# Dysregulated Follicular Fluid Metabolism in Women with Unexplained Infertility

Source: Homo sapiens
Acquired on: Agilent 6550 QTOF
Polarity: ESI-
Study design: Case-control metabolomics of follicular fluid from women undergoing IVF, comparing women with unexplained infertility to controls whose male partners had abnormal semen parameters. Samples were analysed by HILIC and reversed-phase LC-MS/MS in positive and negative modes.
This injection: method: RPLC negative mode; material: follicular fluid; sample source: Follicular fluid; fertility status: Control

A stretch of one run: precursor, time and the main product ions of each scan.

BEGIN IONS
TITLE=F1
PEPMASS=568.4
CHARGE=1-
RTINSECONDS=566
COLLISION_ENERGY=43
283.3 100
284.3 20
224.1 10
153.0 4
282.2 3
283.2 3
242.1 2
285.3 2
168.0 2
113.0 1
114.1 1
186.4 1
281.2 1
489.0 1
END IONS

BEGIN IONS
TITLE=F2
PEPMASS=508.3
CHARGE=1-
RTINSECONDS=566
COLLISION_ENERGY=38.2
283.3 100
284.3 21
224.1 7
281.2 7
285.3 4
153.0 4
168.0 3
282.2 2
181.1 1
226.1 1
225.1 1
199.2 1
274.1 1
116.7 1
194.1 1
END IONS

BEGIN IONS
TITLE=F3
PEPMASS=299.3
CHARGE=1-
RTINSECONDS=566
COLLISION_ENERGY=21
253.2 100
299.3 63
185.0 38
281.0 26
199.0 24
255.0 23
261.0 23
249.0 22
275.0 20
254.3 19
299.2 18
109.0 18
217.0 17
151.0 16
199.0 16
195.0 15
235.0 15
187.0 15
217.0 14
211.0 14
131.0 10
253.0 9
253.0 8
299.1 8
133.0 8
203.0 6
197.0 6
256.5 6
147.0 5
184.0 5
279.0 4
241.0 4
283.9 4
187.1 3
130.8 3
299.4 3
END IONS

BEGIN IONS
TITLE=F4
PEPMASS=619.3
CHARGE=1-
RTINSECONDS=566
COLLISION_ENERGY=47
153.0 100
241.0 72
305.2 59
303.2 25
315.0 24
223.0 10
259.2 8
304.2 8
242.0 7
303.2 7
306.2 7
306.2 6
259.0 6
113.0 5
304.2 4
373.0 4
328.0 4
570.2 3
151.1 3
154.0 3
367.0 3
255.2 3
153.6 3
306.9 3
347.0 3
178.1 3
418.2 3
279.0 3
420.3 3
401.0 3
371.0 3
151.1 3
133.1 3
300.9 3
455.0 3
334.3 3
END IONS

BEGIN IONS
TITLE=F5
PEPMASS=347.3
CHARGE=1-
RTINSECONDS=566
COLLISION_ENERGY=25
329.0 100
109.1 75
285.2 71
131.0 65
181.0 62
221.0 61
265.0 60
225.0 58
289.0 58
205.1 55
347.2 49
245.0 49
261.0 43
307.0 42
289.0 41
279.2 39
330.0 39
238.9 38
137.0 37
331.0 35
157.0 35
169.0 33
304.1 33
219.0 32
220.0 32
246.9 32
285.0 31
347.3 31
279.0 30
330.9 30
117.0 27
201.0 26
270.1 23
111.1 22
323.0 22
281.2 20
END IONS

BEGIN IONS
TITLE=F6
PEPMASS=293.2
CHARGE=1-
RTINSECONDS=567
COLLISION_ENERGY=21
293.2 100
136.1 9
235.0 9
149.9 9
163.0 8
181.0 8
183.0 7
249.0 7
275.0 5
267.0 5
206.0 5
215.0 5
128.9 4
129.4 4
243.0 4
119.0 4
153.0 4
267.0 4
255.0 4
169.0 4
223.0 4
184.0 4
192.1 3
227.0 3
163.0 3
293.0 3
225.0 3
220.0 3
276.9 3
181.0 3
143.0 3
141.1 3
253.0 3
147.0 2
235.2 2
277.0 2
END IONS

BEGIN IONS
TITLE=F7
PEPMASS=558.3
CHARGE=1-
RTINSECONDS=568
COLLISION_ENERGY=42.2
283.3 100
284.3 22
224.1 12
281.2 8
153.0 4
168.0 4
282.2 3
285.3 3
242.1 1
284.2 1
281.2 1
226.1 1
END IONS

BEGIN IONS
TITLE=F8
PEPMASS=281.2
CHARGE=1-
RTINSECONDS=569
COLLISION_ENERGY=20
281.2 100
281.2 9
261.0 9
167.0 7
231.0 6
281.0 5
118.4 5
149.0 5
124.5 5
180.0 4
217.0 4
241.0 4
257.0 3
185.0 3
124.5 3
112.1 3
236.0 3
196.0 3
218.0 2
221.0 2
179.0 2
217.0 2
185.1 2
281.1 2
199.0 2
233.0 1
217.2 1
266.3 1
281.4 1
281.5 1
157.0 1
218.0 1
END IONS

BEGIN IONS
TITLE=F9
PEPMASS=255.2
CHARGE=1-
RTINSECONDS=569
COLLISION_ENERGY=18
255.2 100
191.0 16
100.9 11
229.0 10
255.2 9
181.0 9
175.0 7
121.0 7
183.0 6
137.0 5
201.8 4
155.0 4
175.0 4
239.0 4
164.6 3
211.0 3
172.5 3
210.9 3
227.0 3
239.2 2
255.0 2
133.0 1
211.2 1
187.0 1
189.0 1
255.3 1
END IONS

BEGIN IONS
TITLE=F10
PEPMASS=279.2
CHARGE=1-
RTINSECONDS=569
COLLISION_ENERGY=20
279.2 100
263.2 10
131.4 9
177.0 9
231.0 9
163.0 8
126.3 8
221.0 8
197.1 8
261.0 8
120.0 8
241.0 7
233.2 6
111.1 6
241.0 6
117.0 6
241.0 5
205.0 5
223.0 5
210.0 5
207.0 5
105.0 5
221.0 4
237.2 4
279.0 4
215.0 4
263.0 4
259.0 4
263.0 4
232.9 3
122.7 3
169.0 3
231.0 3
162.1 3
207.0 3
211.4 2
END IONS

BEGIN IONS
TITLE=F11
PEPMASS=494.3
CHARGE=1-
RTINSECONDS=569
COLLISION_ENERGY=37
269.2 100
255.2 13
270.2 13
224.1 10
168.0 7
153.0 5
162.8 4
307.0 3
494.3 3
283.3 3
248.0 3
391.0 3
271.2 3
185.1 2
271.2 2
155.1 2
131.0 2
131.0 2
197.0 2
154.0 2
105.0 2
345.3 2
319.0 2
243.0 2
494.2 2
377.3 2
179.1 2
164.8 2
227.2 2
307.0 2
409.0 2
225.1 2
133.3 2
269.0 2
185.1 2
365.0 2
END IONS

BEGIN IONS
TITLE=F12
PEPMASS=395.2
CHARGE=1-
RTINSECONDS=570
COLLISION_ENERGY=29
395.2 100
176.6 20
183.0 14
339.2 13
233.0 10
357.0 9
315.0 9
307.9 8
333.3 8
113.0 8
359.0 8
174.1 7
225.0 7
327.0 7
290.9 7
247.1 6
151.9 6
288.0 6
114.0 6
327.3 6
215.0 6
335.0 6
375.0 5
326.1 5
259.0 5
255.0 5
131.0 5
279.0 5
395.1 5
291.0 5
229.0 5
369.0 5
157.0 5
133.0 5
351.3 5
339.2 5
END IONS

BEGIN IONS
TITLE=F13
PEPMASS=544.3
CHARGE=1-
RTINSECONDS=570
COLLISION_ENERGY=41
269.2 100
270.2 15
168.0 5
224.1 5
492.3 5
242.1 3
153.0 2
403.3 2
270.2 2
271.2 2
493.3 2
360.0 1
281.0 1
138.1 1
256.2 1
233.0 1
318.0 1
223.0 1
331.0 1
421.3 1
225.1 1
334.0 1
115.9 1
308.3 1
END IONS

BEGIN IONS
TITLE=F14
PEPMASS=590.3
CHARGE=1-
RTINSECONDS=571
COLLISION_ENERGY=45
307.3 100
305.2 50
308.3 22
224.1 19
306.2 12
153.0 12
168.0 10
307.2 7
511.0 5
308.2 5
225.1 5
355.0 4
242.1 4
152.0 4
484.0 4
279.0 4
325.0 4
228.0 4
319.0 4
288.0 4
128.0 4
472.0 3
417.0 3
408.9 3
341.0 3
357.0 3
271.0 3
277.0 3
170.0 3
171.0 3
359.9 3
379.0 3
305.2 3
365.0 3
337.0 3
303.2 3
END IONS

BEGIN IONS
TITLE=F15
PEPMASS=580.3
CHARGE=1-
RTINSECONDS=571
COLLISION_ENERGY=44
307.3 100
305.2 88
224.1 34
308.3 20
306.2 17
168.0 16
153.0 13
295.3 11
303.2 8
309.3 8
242.1 8
153.0 5
205.2 4
289.0 4
113.0 4
135.0 4
304.2 4
145.9 3
114.2 3
266.0 3
283.3 3
123.1 3
297.3 3
336.0 3
432.9 3
225.1 3
353.0 3
287.0 3
117.0 2
195.1 2
422.0 2
225.1 2
158.1 2
274.0 2
127.9 2
243.0 2
END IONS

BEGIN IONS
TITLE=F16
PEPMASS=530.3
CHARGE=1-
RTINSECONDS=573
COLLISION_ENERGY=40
255.2 100
256.2 20
224.1 9
168.0 4
153.0 3
257.2 2
242.1 2
307.3 2
225.1 2
224.0 2
153.0 1
255.3 1
194.1 1
168.0 1
END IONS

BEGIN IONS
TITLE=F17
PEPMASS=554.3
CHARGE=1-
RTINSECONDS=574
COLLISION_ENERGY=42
283.3 100
281.2 52
279.2 17
224.1 16
269.2 11
282.2 8
168.0 6
242.1 4
280.2 3
153.0 3
270.2 2
END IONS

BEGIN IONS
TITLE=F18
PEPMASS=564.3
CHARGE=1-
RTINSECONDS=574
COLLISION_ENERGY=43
283.3 100
281.2 52
224.1 15
279.2 11
282.2 9
153.0 5
168.0 5
280.2 3
242.1 2
END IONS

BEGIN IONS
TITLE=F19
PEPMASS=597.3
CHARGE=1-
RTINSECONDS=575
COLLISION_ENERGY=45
281.2 100
153.0 54
241.0 27
282.2 24
315.0 12
103.0 11
104.9 10
283.3 7
242.0 5
421.0 4
245.0 4
201.0 4
193.0 4
131.0 4
483.3 4
154.0 3
311.0 3
217.0 3
389.0 3
223.0 3
333.0 3
171.0 3
168.0 3
224.0 3
365.0 3
383.0 3
121.0 3
327.0 2
205.0 2
317.0 2
316.0 2
119.0 2
394.0 2
385.0 2
373.0 2
428.0 2
END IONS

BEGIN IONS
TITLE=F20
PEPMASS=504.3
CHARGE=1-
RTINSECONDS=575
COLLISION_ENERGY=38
283.3 100
281.2 40
224.1 11
279.2 10
282.2 8
168.0 7
153.0 5
242.1 3
280.2 2
309.3 1
END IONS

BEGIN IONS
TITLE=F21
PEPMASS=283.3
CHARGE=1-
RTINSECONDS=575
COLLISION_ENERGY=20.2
283.3 100
223.0 10
193.0 7
244.1 6
157.0 6
283.0 6
267.0 5
179.0 5
257.0 5
203.0 5
221.0 5
239.2 5
193.0 5
120.8 4
240.0 4
283.1 4
151.0 4
181.0 4
245.0 4
265.0 3
123.6 3
117.0 3
217.0 3
283.1 3
221.0 3
129.7 2
111.1 2
207.0 2
241.0 2
244.0 2
241.2 2
283.0 2
243.0 2
191.0 2
263.0 2
245.0 2
END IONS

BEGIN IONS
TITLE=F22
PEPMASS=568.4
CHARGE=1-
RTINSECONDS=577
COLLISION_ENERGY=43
283.3 100
284.3 14
224.1 6
168.0 4
153.0 3
285.3 2
225.1 2
283.3 1
END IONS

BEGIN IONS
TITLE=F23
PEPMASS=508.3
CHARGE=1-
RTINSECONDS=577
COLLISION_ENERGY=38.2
283.3 100
284.3 23
224.1 5
168.0 5
153.0 3
315.2 2
281.2 2
282.2 2
126.1 1
242.1 1
169.0 1
END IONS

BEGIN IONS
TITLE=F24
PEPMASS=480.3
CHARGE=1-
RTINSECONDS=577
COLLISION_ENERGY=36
255.2 100
283.3 79
284.3 23
256.2 17
196.0 11
153.0 7
140.0 6
224.1 6
283.2 6
168.0 5
256.2 4
480.3 2
419.3 2
145.2 2
171.0 2
105.0 2
368.2 2
245.0 2
155.1 2
444.3 2
141.0 2
257.2 2
185.1 2
309.0 2
196.0 1
257.2 1
420.2 1
341.0 1
168.0 1
133.1 1
159.0 1
212.1 1
213.2 1
166.0 1
283.6 1
211.0 1
END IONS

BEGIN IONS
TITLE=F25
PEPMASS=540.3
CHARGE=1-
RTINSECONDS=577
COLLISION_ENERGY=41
255.2 100
224.1 10
256.2 8
168.0 6
153.0 5
225.1 3
403.3 2
168.0 2
242.1 2
269.2 2
492.3 2
237.2 2
492.2 1
257.2 1
END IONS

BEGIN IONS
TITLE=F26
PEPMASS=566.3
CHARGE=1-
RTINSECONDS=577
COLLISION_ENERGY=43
283.3 100
284.3 19
224.1 10
281.2 7
168.0 4
153.0 3
242.1 2
282.2 1
END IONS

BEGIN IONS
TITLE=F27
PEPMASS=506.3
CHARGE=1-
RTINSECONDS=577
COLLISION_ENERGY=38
283.3 100
284.3 20
281.2 8
224.1 8
168.0 5
153.0 3
242.1 2
282.2 2
END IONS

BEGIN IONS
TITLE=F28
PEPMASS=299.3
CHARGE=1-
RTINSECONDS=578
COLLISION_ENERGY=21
253.2 100
299.2 49
254.3 22
197.0 15
255.2 15
283.0 14
241.0 13
281.0 13
259.0 10
229.0 10
215.0 8
251.2 8
299.1 8
155.0 8
233.0 7
299.0 7
101.8 7
271.0 7
259.0 7
193.0 6
267.1 6
205.0 6
243.0 5
279.0 5
239.0 5
195.0 4
195.0 4
282.3 4
253.2 4
271.0 4
253.0 4
256.0 4
237.0 4
253.5 3
157.0 3
117.0 3
END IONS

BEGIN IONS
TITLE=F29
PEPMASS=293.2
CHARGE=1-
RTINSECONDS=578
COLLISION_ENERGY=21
293.2 100
184.0 10
225.0 7
119.0 7
197.0 6
293.1 5
181.0 4
213.0 4
255.0 4
233.0 4
168.0 4
253.0 4
133.0 4
141.0 4
199.0 4
167.1 4
183.0 4
182.1 3
142.0 3
162.0 3
255.0 3
293.0 3
256.9 3
198.0 3
237.0 3
215.0 3
111.0 3
251.2 3
193.2 3
249.2 2
275.0 2
267.0 2
227.0 2
245.0 2
102.9 2
164.9 2
END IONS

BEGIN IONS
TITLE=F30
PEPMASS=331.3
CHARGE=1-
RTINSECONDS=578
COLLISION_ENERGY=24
331.3 100
253.2 65
331.2 35
205.0 26
293.0 26
246.0 24
227.0 19
139.0 18
127.1 16
287.3 16
133.0 15
299.3 15
218.0 14
179.0 14
197.0 14
145.0 14
205.2 13
167.0 13
107.0 12
295.0 11
195.0 11
272.9 11
217.0 10
199.0 10
251.0 10
257.0 9
177.0 9
292.0 9
331.1 9
290.2 8
168.1 8
255.1 8
181.1 8
306.9 7
273.0 7
297.2 7
END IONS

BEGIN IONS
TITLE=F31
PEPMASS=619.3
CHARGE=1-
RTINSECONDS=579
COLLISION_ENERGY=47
153.0 100
305.2 82
241.0 65
303.2 26
306.2 23
315.0 13
283.3 10
285.2 9
304.2 9
223.0 8
171.0 8
538.9 7
179.0 7
185.1 7
385.0 7
307.3 7
333.0 7
437.0 6
306.2 6
242.0 6
316.0 5
329.0 5
363.2 5
151.0 5
303.2 5
154.0 5
341.0 5
247.0 5
259.2 4
135.0 4
401.9 4
333.0 4
307.0 4
143.0 4
259.2 4
286.0 4
END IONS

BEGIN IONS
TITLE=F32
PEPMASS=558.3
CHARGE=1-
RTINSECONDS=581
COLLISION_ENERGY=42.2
283.3 100
284.3 26
224.1 11
153.0 5
168.0 5
285.3 3
242.1 2
283.3 2
END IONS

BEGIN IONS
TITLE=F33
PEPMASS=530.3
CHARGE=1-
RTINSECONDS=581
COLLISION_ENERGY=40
255.2 100
256.2 19
224.1 8
153.0 5
168.0 2
307.3 1
242.1 1
305.2 1
END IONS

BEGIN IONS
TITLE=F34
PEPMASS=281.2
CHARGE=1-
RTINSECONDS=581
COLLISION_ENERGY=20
281.2 100
217.0 11
203.0 7
181.8 6
243.0 5
241.0 5
195.0 4
239.1 4
129.0 4
225.2 4
209.0 3
261.0 3
281.0 3
265.2 2
263.0 2
177.0 2
161.0 2
171.0 2
235.0 2
185.1 2
281.5 1
281.3 1
168.0 1
END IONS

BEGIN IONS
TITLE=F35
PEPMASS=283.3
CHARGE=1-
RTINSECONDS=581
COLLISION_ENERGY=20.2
283.3 100
283.2 8
215.0 6
240.2 6
239.2 6
245.0 6
185.0 6
235.0 5
283.0 5
266.3 5
217.0 4
203.0 3
169.0 3
207.0 3
122.1 3
186.0 3
195.0 3
239.2 3
215.0 3
135.1 3
244.9 2
195.9 2
235.0 2
265.0 1
247.0 1
246.0 1
216.9 1
249.0 1
END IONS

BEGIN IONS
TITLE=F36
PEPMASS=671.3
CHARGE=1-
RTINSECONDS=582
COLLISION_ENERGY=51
153.0 100
464.9 97
427.0 93
146.9 84
191.0 81
206.0 73
217.0 72
338.0 71
211.0 68
450.0 66
132.0 65
444.0 63
401.0 58
377.0 57
394.0 56
550.9 55
541.0 55
130.9 54
466.9 53
105.0 52
410.0 52
168.0 50
313.0 50
425.0 48
451.0 48
371.0 48
554.0 47
115.0 46
345.2 46
205.2 45
321.0 45
131.0 43
564.0 43
356.0 42
312.2 42
405.0 41
END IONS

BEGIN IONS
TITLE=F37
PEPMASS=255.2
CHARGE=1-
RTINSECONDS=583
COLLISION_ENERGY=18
255.2 100
217.0 12
255.2 8
129.0 8
191.0 8
215.0 8
189.0 7
219.8 6
212.1 6
235.0 6
235.0 6
227.0 6
108.4 5
119.0 5
255.0 5
209.0 5
143.0 5
229.0 4
175.0 3
189.1 3
179.0 3
139.0 2
255.6 2
237.0 2
237.0 2
205.0 2
193.0 2
181.0 2
191.0 2
195.0 2
254.9 2
105.0 2
219.0 1
205.0 1
218.0 1
END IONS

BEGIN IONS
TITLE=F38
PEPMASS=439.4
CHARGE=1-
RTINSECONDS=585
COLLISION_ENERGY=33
185.1 100
279.2 42
439.4 23
186.1 23
160.8 19
297.2 16
280.2 15
281.2 14
141.1 14
187.1 13
171.1 12
159.1 10
167.1 8
155.1 6
141.1 6
298.2 6
303.2 6
439.3 6
114.1 5
439.2 5
421.3 5
309.2 5
395.3 5
153.0 5
427.2 5
169.2 5
215.2 5
311.3 4
422.3 4
267.2 4
216.2 4
421.4 4
157.1 4
271.2 4
188.1 4
379.4 4
END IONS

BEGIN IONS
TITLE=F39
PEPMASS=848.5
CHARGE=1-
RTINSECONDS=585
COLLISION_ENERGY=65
325.2 100
326.2 20
183.0 15
327.2 8
184.0 6
119.0 2
255.2 1
283.3 1
327.3 1
328.2 1
339.2 1
145.7 1
141.9 1
197.0 1
168.0 1
END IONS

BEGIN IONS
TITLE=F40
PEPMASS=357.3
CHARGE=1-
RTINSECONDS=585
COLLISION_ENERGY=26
357.3 100
341.0 65
291.0 64
253.0 54
318.9 49
323.2 49
341.0 46
223.0 40
262.9 36
319.0 36
147.0 34
323.1 29
299.0 29
288.0 29
283.2 29
211.0 28
289.0 28
319.0 27
357.0 26
279.0 25
321.0 24
332.2 23
269.0 23
222.0 22
340.9 21
219.1 21
280.2 20
253.0 20
297.2 20
297.0 20
113.0 19
149.1 19
197.0 19
109.1 19
275.0 18
339.2 18
END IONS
